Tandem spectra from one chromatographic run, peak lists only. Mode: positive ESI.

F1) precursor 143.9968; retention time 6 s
{"peak_mz": [84.9598, 97.0077, 102.9480, 102.9702, 120.0236, 120.9808, 122.0191],
 "rel": [100, 9, 5, 19, 17, 5, 23]}

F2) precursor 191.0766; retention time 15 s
{"peak_mz": [62.9821, 84.0808, 122.9243, 147.0026, 173.0296, 174.0137, 174.9977, 191.0765],
 "rel": [16, 1, 10, 3, 10, 16, 10, 100]}

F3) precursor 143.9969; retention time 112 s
{"peak_mz": [84.9598, 97.0076, 102.9702, 120.0234, 120.9808, 122.0191],
 "rel": [100, 10, 19, 30, 6, 32]}

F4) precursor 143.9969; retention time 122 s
{"peak_mz": [84.9598, 97.0078, 102.9701, 120.0235, 120.9806, 121.9662, 122.0191],
 "rel": [100, 10, 18, 28, 5, 4, 32]}

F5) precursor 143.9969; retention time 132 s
{"peak_mz": [84.9598, 97.0076, 102.9701, 120.0235, 121.9664, 122.0191],
 "rel": [100, 13, 17, 32, 5, 38]}

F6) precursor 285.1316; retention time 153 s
{"peak_mz": [58.9954, 70.0655, 112.0270, 114.0546, 114.0659, 162.9918, 285.1298],
 "rel": [7, 8, 6, 11, 10, 7, 100]}

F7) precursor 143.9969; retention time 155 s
{"peak_mz": [84.9598, 97.0076, 102.9702, 120.0235, 120.9809, 121.9663, 122.0191],
 "rel": [100, 13, 18, 44, 6, 8, 49]}

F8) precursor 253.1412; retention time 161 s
{"peak_mz": [66.9484, 95.0494, 145.9159, 231.0532, 253.1408],
 "rel": [3, 3, 3, 12, 100]}

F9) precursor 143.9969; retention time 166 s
{"peak_mz": [84.9597, 86.0963, 97.0073, 102.9701, 120.0236, 120.9806, 121.9657, 122.0191],
 "rel": [100, 7, 16, 19, 35, 6, 13, 48]}

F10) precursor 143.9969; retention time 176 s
{"peak_mz": [84.9598, 97.0077, 102.9703, 120.0235, 121.9661, 122.0192],
 "rel": [100, 18, 17, 48, 15, 55]}

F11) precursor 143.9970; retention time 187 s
{"peak_mz": [60.9580, 84.9598, 97.0076, 102.9702, 120.0236, 120.9803, 121.9663, 122.0192],
 "rel": [6, 100, 18, 18, 46, 5, 17, 60]}

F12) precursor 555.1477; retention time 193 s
{"peak_mz": [70.0657, 72.0808, 86.0965, 101.1314, 272.1925, 429.2304, 533.1586, 555.1475],
 "rel": [7, 6, 11, 6, 7, 7, 6, 100]}

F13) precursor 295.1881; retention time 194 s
{"peak_mz": [56.0330, 275.8568, 295.1884],
 "rel": [4, 6, 100]}

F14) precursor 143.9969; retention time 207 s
{"peak_mz": [84.9598, 97.0076, 102.9705, 103.0543, 120.0236, 121.9661, 122.0192],
 "rel": [100, 21, 15, 4, 42, 18, 70]}

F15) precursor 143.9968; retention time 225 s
{"peak_mz": [60.9582, 84.9598, 97.0076, 102.9699, 103.0544, 120.0235, 121.9661, 122.0192, 128.0618],
 "rel": [8, 100, 16, 16, 4, 48, 27, 80, 4]}

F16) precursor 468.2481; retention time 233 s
{"peak_mz": [57.9820, 90.1144, 143.1376, 285.1599, 343.1650, 344.1725, 364.3055, 379.0861, 404.9261, 436.2626, 468.2486],
 "rel": [5, 5, 6, 12, 25, 100, 5, 6, 6, 6, 23]}

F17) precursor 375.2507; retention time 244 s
{"peak_mz": [293.0568, 356.2660, 375.2511],
 "rel": [8, 12, 100]}

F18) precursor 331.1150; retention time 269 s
{"peak_mz": [119.0860, 209.2425, 240.0556, 313.2150, 315.0467, 331.1158],
 "rel": [5, 4, 4, 6, 6, 100]}

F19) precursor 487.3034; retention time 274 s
{"peak_mz": [80.0680, 139.9264, 185.1332, 235.8465, 429.2301, 447.2404, 465.2538, 487.3022],
 "rel": [2, 3, 3, 3, 3, 16, 34, 100]}

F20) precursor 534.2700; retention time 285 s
{"peak_mz": [87.0809, 91.0560, 91.0614, 92.0897, 135.8239, 302.7688, 429.2311, 447.2420, 465.2524],
 "rel": [7, 8, 6, 7, 7, 9, 11, 32, 100]}

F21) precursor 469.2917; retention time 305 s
{"peak_mz": [51.0007, 57.9767, 101.9932, 114.9890, 160.7971, 229.0070, 345.1812, 411.1975, 447.2209, 469.2909],
 "rel": [5, 6, 7, 8, 7, 8, 8, 13, 15, 100]}

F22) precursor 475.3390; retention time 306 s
{"peak_mz": [80.9480, 82.9449, 124.1323, 137.9901, 161.1329, 202.2453, 219.9195, 226.2798, 449.2976, 475.3391],
 "rel": [2, 13, 1, 1, 1, 1, 1, 1, 1, 100]}

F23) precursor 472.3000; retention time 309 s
{"peak_mz": [80.9479, 397.2692, 413.2364, 431.2417, 432.2495, 449.2578, 450.2604, 472.3047],
 "rel": [52, 5, 12, 71, 6, 100, 18, 77]}

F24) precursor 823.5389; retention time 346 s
{"peak_mz": [395.2301, 413.2354, 431.2463, 432.2493, 449.2573, 450.2617, 467.2677],
 "rel": [9, 50, 74, 9, 100, 12, 14]}

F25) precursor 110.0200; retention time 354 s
{"peak_mz": [67.0547, 77.9989, 87.0041, 96.0093],
 "rel": [5, 11, 100, 8]}

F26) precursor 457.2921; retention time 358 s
{"peak_mz": [63.0032, 83.0104, 383.7380, 397.2715, 435.0472, 457.2864],
 "rel": [6, 6, 6, 14, 7, 100]}

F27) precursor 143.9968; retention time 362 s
{"peak_mz": [60.9581, 62.9294, 79.0180, 84.9598, 102.9703, 103.9558, 120.0234, 120.9650, 121.9661, 122.0191],
 "rel": [7, 14, 22, 52, 9, 10, 9, 9, 100, 37]}

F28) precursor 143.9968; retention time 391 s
{"peak_mz": [56.9654, 60.9582, 62.9294, 70.0132, 79.0180, 84.9598, 88.0233, 103.9557, 120.9653, 121.9661, 122.0190],
 "rel": [4, 4, 18, 4, 28, 31, 16, 15, 4, 100, 21]}

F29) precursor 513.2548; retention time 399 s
{"peak_mz": [65.8872, 79.8737, 97.8941, 124.9375, 198.9740, 421.2086, 513.2537],
 "rel": [6, 6, 6, 7, 100, 54, 13]}

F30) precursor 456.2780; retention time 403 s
{"peak_mz": [67.9576, 80.9480, 110.8463, 194.7855, 250.7872, 304.1409, 415.2530, 433.2626, 434.2646, 451.2714],
 "rel": [4, 56, 4, 5, 5, 5, 21, 100, 10, 42]}

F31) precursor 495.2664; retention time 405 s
{"peak_mz": [51.9763, 196.1790, 411.1964, 413.2131, 431.2247, 432.2267, 449.2346, 450.2355, 467.2457, 472.2508],
 "rel": [5, 6, 10, 33, 100, 9, 72, 13, 12, 9]}

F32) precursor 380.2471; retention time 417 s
{"peak_mz": [52.0118, 52.0149, 56.0688, 108.9610, 321.2071, 339.2207, 357.2323],
 "rel": [5, 6, 7, 7, 51, 100, 32]}

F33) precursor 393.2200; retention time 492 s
{"peak_mz": [307.1360, 309.1504, 311.1656, 327.1624, 329.1768, 330.1809, 347.1872],
 "rel": [16, 28, 23, 18, 100, 11, 37]}

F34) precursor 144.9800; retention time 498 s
{"peak_mz": [62.9294, 103.9555, 121.9661, 144.9822],
 "rel": [19, 14, 100, 4]}

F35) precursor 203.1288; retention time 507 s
{"peak_mz": [72.9373, 113.9636, 131.9741, 154.9900],
 "rel": [10, 100, 41, 8]}

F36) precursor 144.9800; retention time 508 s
{"peak_mz": [62.9294, 103.9555, 121.9660],
 "rel": [21, 11, 100]}

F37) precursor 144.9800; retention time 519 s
{"peak_mz": [62.9294, 103.9555, 121.9661],
 "rel": [21, 13, 100]}

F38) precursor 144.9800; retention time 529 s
{"peak_mz": [62.9294, 103.9555, 121.9661],
 "rel": [18, 13, 100]}

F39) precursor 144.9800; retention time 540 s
{"peak_mz": [62.9294, 103.9555, 121.9661],
 "rel": [19, 12, 100]}

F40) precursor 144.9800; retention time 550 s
{"peak_mz": [62.9295, 103.9556, 121.9662, 144.9824],
 "rel": [17, 14, 100, 4]}

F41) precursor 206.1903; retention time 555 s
{"peak_mz": [113.9636, 114.9656, 115.9640, 131.9742, 132.9771, 133.9745, 156.9903, 165.9905, 184.0020, 206.1904],
 "rel": [20, 7, 100, 7, 5, 32, 6, 10, 12, 97]}

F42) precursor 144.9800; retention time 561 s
{"peak_mz": [62.9295, 103.9556, 121.9662, 144.9823],
 "rel": [21, 13, 100, 5]}

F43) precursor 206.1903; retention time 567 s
{"peak_mz": [113.9638, 115.9641, 116.9717, 133.9747, 165.9909, 184.0016, 206.1904],
 "rel": [3, 57, 2, 18, 3, 8, 100]}

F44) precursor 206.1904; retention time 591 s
{"peak_mz": [115.9641, 133.9743, 165.9907, 184.0016, 206.1903],
 "rel": [66, 19, 6, 11, 100]}

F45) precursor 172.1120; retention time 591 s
{"peak_mz": [72.0447, 89.0709, 116.9720, 139.9885, 172.1122],
 "rel": [5, 15, 11, 4, 100]}

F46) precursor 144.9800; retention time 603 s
{"peak_mz": [62.9294, 103.9555, 121.9661, 144.9819],
 "rel": [19, 15, 100, 5]}

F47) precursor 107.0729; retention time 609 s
{"peak_mz": [66.0463, 92.0494, 107.0730],
 "rel": [4, 5, 100]}

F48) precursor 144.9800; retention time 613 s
{"peak_mz": [62.9294, 103.9557, 121.9661],
 "rel": [13, 14, 100]}

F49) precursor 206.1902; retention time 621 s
{"peak_mz": [115.9640, 116.9719, 133.9746, 156.9906, 165.9911, 184.0020, 206.1902],
 "rel": [52, 3, 20, 2, 7, 9, 100]}

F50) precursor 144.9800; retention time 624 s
{"peak_mz": [62.9296, 103.9556, 121.9662],
 "rel": [19, 16, 100]}

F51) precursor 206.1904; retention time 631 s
{"peak_mz": [115.9641, 133.9745, 165.9908, 184.0013, 206.1904],
 "rel": [53, 14, 2, 3, 100]}

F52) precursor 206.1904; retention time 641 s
{"peak_mz": [115.9641, 133.9750, 165.9912, 184.0021, 206.1906],
 "rel": [48, 10, 3, 6, 100]}

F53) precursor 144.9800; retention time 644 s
{"peak_mz": [62.9296, 103.9557, 121.9661],
 "rel": [15, 12, 100]}

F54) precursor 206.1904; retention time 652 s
{"peak_mz": [53.0528, 91.0951, 115.9641, 116.9720, 133.9746, 165.9914, 184.0023, 206.1905],
 "rel": [2, 2, 49, 2, 12, 3, 2, 100]}

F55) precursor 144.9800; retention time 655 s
{"peak_mz": [62.9295, 103.9555, 121.9661],
 "rel": [20, 10, 100]}

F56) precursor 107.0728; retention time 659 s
{"peak_mz": [62.9693, 68.9483, 79.0544, 86.9483, 92.0494, 107.0730],
 "rel": [4, 4, 5, 4, 5, 100]}

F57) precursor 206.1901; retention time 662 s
{"peak_mz": [115.9639, 133.9750, 184.0012, 206.1903],
 "rel": [55, 14, 4, 100]}

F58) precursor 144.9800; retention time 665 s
{"peak_mz": [62.9294, 103.9556, 121.9661],
 "rel": [17, 13, 100]}

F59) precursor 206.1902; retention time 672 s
{"peak_mz": [115.9640, 133.9745, 165.9905, 184.0016, 206.1903],
 "rel": [52, 15, 4, 2, 100]}

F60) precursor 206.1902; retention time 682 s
{"peak_mz": [115.9640, 133.9743, 184.0022, 206.1904],
 "rel": [46, 12, 3, 100]}

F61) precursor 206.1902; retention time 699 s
{"peak_mz": [115.9640, 133.9745, 165.9912, 182.8145, 184.0024, 206.1903],
 "rel": [43, 11, 2, 2, 3, 100]}

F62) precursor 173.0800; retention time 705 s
{"peak_mz": [89.0708, 90.9032, 118.9669, 131.9298, 132.0555, 132.0808, 133.0764, 145.0762, 146.0711, 149.9401, 156.8485, 158.0962, 173.0793],
 "rel": [1, 2, 2, 2, 2, 4, 2, 2, 3, 3, 1, 1, 100]}

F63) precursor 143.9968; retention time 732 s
{"peak_mz": [62.9295, 84.9598, 97.0076, 102.0134, 102.9702, 103.9555, 120.0236, 120.9651, 120.9806, 121.9661, 122.0192],
 "rel": [16, 100, 16, 5, 17, 9, 39, 7, 6, 83, 80]}

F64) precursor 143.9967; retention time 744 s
{"peak_mz": [84.9598, 97.0075, 102.9482, 102.9701, 120.0235, 120.9808, 121.9660, 122.0192],
 "rel": [100, 11, 4, 14, 29, 6, 12, 41]}

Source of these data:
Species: Rattus
MS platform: Q Exactive
Preparation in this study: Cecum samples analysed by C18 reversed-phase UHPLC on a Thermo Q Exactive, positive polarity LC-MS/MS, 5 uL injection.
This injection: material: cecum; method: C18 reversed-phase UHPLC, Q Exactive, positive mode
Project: SEED - Rat Cecum
MassIVE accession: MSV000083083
